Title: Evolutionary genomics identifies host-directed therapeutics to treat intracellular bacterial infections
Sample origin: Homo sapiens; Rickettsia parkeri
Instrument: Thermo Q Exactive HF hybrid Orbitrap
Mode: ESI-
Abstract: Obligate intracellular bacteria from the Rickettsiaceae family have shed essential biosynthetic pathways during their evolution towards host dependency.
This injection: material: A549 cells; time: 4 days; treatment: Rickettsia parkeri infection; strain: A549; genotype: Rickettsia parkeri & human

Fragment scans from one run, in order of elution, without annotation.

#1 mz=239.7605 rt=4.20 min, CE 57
160.842, 100
239.760, 32
78.919, 9
158.846, 5

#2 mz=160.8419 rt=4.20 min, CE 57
160.842, 100
142.925, 5
138.546, 2
133.799, 2

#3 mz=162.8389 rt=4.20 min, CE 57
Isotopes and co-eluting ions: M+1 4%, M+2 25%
162.839, 100
80.917, 36
118.993, 21
92.996, 13
142.992, 7
78.919, 4
94.891, 3

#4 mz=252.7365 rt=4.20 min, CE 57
252.737, 100
80.917, 90
78.919, 25

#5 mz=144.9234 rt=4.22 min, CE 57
115.921, 100
80.996, 32
99.926, 16
104.996, 13

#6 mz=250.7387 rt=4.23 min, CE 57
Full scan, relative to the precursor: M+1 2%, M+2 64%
250.739, 100
78.919, 73
80.917, 61

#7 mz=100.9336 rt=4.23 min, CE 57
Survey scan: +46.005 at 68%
100.933, 100
83.994, 43
75.804, 42

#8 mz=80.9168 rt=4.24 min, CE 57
80.917, 100

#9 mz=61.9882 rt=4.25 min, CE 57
61.988, 100

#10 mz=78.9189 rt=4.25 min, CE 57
78.919, 100

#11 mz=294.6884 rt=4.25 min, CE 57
294.689, 100
78.919, 69
80.917, 42

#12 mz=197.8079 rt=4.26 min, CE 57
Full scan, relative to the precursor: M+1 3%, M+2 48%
162.839, 100
197.808, 81
160.842, 34
154.070, 6

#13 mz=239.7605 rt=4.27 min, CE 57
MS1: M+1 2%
160.842, 100
239.761, 40
78.919, 8
158.847, 5

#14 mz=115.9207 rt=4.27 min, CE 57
115.921, 100
99.926, 77
62.949, 5
57.931, 5

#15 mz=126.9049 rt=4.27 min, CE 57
126.905, 100
95.826, 1
84.232, 1
92.246, 1
69.933, 1
73.526, 1

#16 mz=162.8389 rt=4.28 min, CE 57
162.839, 100
80.917, 48
118.992, 16
92.996, 12
142.993, 5
78.919, 4
83.991, 4
116.929, 3
56.042, 3
150.194, 3

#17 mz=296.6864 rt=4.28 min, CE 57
296.687, 100
80.917, 74
78.919, 43
264.836, 3

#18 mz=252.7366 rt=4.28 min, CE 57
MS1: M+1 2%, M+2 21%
80.917, 100
252.737, 81
78.919, 23

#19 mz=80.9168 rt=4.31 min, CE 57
80.917, 100

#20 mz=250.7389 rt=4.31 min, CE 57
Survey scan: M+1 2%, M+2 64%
250.739, 100
78.919, 77
80.917, 63

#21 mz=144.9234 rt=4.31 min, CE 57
115.921, 100
80.996, 24
99.926, 14
104.877, 11
91.911, 11

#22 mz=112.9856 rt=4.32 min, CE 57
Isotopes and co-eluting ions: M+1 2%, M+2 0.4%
68.996, 100

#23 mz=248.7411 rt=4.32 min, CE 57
78.919, 100
248.741, 88
80.917, 7

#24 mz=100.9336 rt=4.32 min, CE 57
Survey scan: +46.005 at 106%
100.933, 100
99.291, 44
57.570, 42
66.550, 40

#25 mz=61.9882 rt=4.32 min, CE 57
61.988, 100

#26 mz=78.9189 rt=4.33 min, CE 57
78.919, 100

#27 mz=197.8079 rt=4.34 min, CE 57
162.839, 100
197.808, 96
160.842, 33
78.918, 6

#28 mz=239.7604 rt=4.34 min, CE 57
160.842, 100
239.761, 32
78.919, 12
158.846, 7

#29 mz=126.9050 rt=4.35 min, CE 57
126.905, 100
95.858, 1

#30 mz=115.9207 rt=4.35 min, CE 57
99.926, 100
115.921, 96
67.254, 7
84.402, 7
71.319, 7
97.117, 7
59.284, 6
79.614, 6
73.784, 6

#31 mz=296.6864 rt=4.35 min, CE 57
296.686, 100
80.917, 87
78.919, 48

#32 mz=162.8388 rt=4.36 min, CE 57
162.839, 100
80.917, 55
118.993, 16
92.996, 13
78.919, 5
142.992, 4
118.056, 3
112.146, 3
121.858, 3
104.917, 3
74.889, 3
159.926, 3

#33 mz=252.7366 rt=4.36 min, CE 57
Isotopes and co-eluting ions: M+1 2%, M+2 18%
80.917, 100
252.737, 85
78.919, 21

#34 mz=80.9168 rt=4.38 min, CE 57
80.917, 100

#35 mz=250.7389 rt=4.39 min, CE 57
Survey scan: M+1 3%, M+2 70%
250.739, 100
78.919, 80
80.917, 63

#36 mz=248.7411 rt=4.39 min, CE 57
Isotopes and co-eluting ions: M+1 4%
78.919, 100
248.741, 74
80.917, 5

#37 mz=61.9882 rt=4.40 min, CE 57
61.988, 100

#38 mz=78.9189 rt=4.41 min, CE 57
78.919, 100

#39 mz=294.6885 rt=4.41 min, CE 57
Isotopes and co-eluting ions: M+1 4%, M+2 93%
294.688, 100
78.919, 81
80.917, 46

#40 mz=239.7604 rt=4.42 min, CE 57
160.842, 100
239.760, 34
78.919, 10
158.847, 6

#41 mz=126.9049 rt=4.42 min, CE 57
126.905, 100
107.587, 1
116.236, 1
97.563, 1

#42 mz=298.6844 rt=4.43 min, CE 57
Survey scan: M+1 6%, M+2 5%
80.917, 100
298.684, 81
78.919, 8

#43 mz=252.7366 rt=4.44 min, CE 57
80.917, 100
252.737, 93
78.919, 24

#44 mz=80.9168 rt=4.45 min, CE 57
80.917, 100

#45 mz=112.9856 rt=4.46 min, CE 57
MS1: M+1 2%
68.996, 100
112.986, 4

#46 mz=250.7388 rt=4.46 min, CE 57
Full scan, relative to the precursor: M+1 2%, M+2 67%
250.739, 100
78.919, 73
80.917, 59

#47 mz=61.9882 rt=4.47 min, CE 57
61.988, 100

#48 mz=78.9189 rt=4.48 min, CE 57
78.919, 100

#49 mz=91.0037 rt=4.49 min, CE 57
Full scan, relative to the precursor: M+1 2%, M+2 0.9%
78.348, 100

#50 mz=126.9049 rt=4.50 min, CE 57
126.905, 100
119.384, 1
51.764, 1

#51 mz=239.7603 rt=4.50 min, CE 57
160.842, 100
239.761, 37
78.919, 11
158.847, 6

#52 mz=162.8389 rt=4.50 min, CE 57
162.839, 100
80.917, 31
118.992, 20
92.996, 12
142.992, 6
78.919, 4
98.025, 3

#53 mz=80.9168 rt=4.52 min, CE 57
80.917, 100

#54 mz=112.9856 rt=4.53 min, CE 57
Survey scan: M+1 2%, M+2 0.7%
68.996, 100

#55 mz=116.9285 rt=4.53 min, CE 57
116.928, 100
99.926, 67
73.030, 32
80.015, 4

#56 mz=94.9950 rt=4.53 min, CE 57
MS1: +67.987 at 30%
94.995, 100
76.970, 19
68.920, 13

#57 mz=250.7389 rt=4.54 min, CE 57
250.739, 100
78.919, 76
80.917, 56
72.942, 3

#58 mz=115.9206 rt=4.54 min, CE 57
115.921, 100
99.926, 63
92.450, 9
52.003, 9

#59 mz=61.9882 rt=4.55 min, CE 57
61.988, 100

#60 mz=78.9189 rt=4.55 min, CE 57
78.919, 100
78.959, 1
